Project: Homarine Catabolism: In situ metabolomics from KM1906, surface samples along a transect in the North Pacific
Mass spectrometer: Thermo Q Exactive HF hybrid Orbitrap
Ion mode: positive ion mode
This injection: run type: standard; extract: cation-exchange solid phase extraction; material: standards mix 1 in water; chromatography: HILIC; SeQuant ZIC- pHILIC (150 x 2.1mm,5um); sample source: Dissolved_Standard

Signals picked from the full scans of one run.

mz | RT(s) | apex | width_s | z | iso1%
195.123 | 249 | 4.9e4 | 26 | - | -
106.053 | 249 | 4.5e4 | 29 | - | -
242.223 | 249 | 4.5e4 | 17 | - | -
236.074 | 249 | 3.3e4 | 16 | - | -
232.416 | 249 | 3.3e4 | 10 | - | -
104.037 | 249 | 2.7e4 | 63 | - | -
191.049 | 250 | 1.0e5 | 40 | - | -
271.275 | 250 | 7.6e4 | 234 | - | -
357.968 | 250 | 6.2e4 | 14 | - | -
170.118 | 250 | 5.2e4 | 14 | - | -
411.990 | 250 | 4.4e4 | 5 | - | -
105.034 | 250 | 4.3e4 | 100 | - | -
312.041 | 250 | 3.9e4 | 24 | - | -
124.050 | 250 | 3.2e4 | 7 | - | -
244.264 | 251 | 5.3e4 | 41 | - | -
194.998 | 252 | 1.0e5 | 126 | - | -
437.375 | 252 | 5.0e4 | 6 | - | -
294.207 | 252 | 3.7e4 | 6 | - | -
160.056 | 253 | 6.2e4 | 16 | - | -
64.017 | 253 | 5.2e4 | 11 | - | -
125.091 | 253 | 6.8e4 | 91 | - | -
289.249 | 254 | 1.1e5 | 104 | - | -
400.993 | 254 | 3.2e4 | 7 | - | -
398.994 | 255 | 8.4e4 | 29 | - | -
493.328 | 255 | 5.4e4 | 48 | - | -
227.184 | 255 | 5.4e4 | 6 | - | -
188.129 | 255 | 4.3e4 | 8 | - | -
340.148 | 256 | 5.6e4 | 23 | - | -
182.191 | 256 | 4.6e4 | 22 | - | -
231.893 | 256 | 4.1e4 | 13 | - | -
107.071 | 257 | 6.2e4 | 71 | - | -
133.069 | 257 | 3.2e4 | 7 | - | -
122.060 | 258 | 5.3e4 | 6 | - | -
114.055 | 258 | 4.5e4 | 11 | - | -
340.268 | 259 | 8.6e4 | 84 | - | -
181.015 | 259 | 7.0e4 | 14 | - | -
216.196 | 260 | 4.3e4 | 13 | - | -
708.513 | 261 | 9.1e4 | 13 | - | -
185.173 | 261 | 3.9e4 | 179 | - | -
215.088 | 263 | 6.0e4 | 34 | - | -
151.097 | 263 | 5.3e4 | 25 | - | -
411.990 | 263 | 5.1e4 | 5 | - | -
217.089 | 264 | 5.0e4 | 7 | - | -
273.128 | 264 | 4.9e4 | 5 | - | -
315.301 | 265 | 6.2e4 | 5 | - | -
244.264 | 265 | 5.1e4 | 9 | - | -
84.064 | 266 | 8.3e4 | 48 | - | -
67.042 | 266 | 4.9e4 | 8 | - | -
124.052 | 267 | 4.8e4 | 5 | - | -
227.212 | 267 | 4.6e4 | 7 | - | -
272.970 | 268 | 7.5e4 | 7 | - | -
101.072 | 269 | 6.3e4 | 18 | - | -
232.417 | 270 | 6.6e4 | 7 | - | -
453.369 | 272 | 1.1e5 | 216 | - | -
165.991 | 272 | 1.0e5 | 5 | - | -
214.984 | 272 | 6.0e4 | 16 | - | -
199.170 | 272 | 5.9e4 | 5 | - | -
208.128 | 273 | 8.8e4 | 38 | - | -
89.070 | 274 | 6.4e4 | 13 | - | -
107.071 | 274 | 4.9e4 | 7 | - | -
343.296 | 275 | 1.1e5 | 27 | - | -
360.181 | 275 | 1.1e5 | 70 | - | -
520.356 | 276 | 9.4e4 | 19 | - | -
98.072 | 276 | 7.9e4 | 20 | - | -
86.032 | 276 | 5.4e4 | 9 | - | -
61.049 | 277 | 6.0e4 | 16 | - | -
208.935 | 279 | 7.1e4 | 20 | - | -
227.321 | 280 | 1.0e5 | 33 | - | -
140.144 | 280 | 7.9e4 | 43 | - | -
85.077 | 280 | 7.2e4 | 10 | - | -
162.076 | 281 | 1.0e5 | 47 | - | -
343.154 | 282 | 8.1e4 | 63 | - | -
89.070 | 283 | 7.7e4 | 16 | - | -
94.041 | 283 | 5.6e4 | 16 | - | -
194.997 | 284 | 9.0e4 | 17 | - | -
324.077 | 284 | 8.9e4 | 27 | - | -
190.050 | 284 | 7.8e4 | 27 | - | -
392.288 | 284 | 6.4e4 | 18 | - | -
230.140 | 285 | 1.1e5 | 74 | - | -
97.040 | 285 | 7.9e4 | 23 | - | -
99.056 | 285 | 6.2e4 | 6 | - | -
74.061 | 285 | 6.2e4 | 6 | - | -
172.116 | 285 | 4.9e4 | 6 | - | -
209.013 | 285 | 1.2e5 | 32 | - | -
180.160 | 285 | 8.5e4 | 43 | - | -
708.513 | 285 | 6.7e4 | 7 | - | -
473.398 | 287 | 6.8e4 | 10 | - | -
95.086 | 287 | 6.3e4 | 11 | - | -
227.318 | 287 | 1.2e5 | 18 | - | -
180.982 | 287 | 9.6e4 | 59 | - | -
241.009 | 287 | 7.8e4 | 9 | - | -
136.475 | 287 | 7.0e4 | 11 | - | -
160.062 | 288 | 1.0e5 | 28 | - | -
125.091 | 288 | 7.9e4 | 71 | - | -
186.953 | 288 | 6.9e4 | 19 | - | -
165.991 | 288 | 6.2e4 | 12 | - | -
475.299 | 289 | 5.6e4 | 9 | - | -
105.034 | 290 | 8.0e4 | 15 | - | -
424.264 | 291 | 1.2e5 | 361 | - | -
93.041 | 291 | 7.4e4 | 51 | - | -
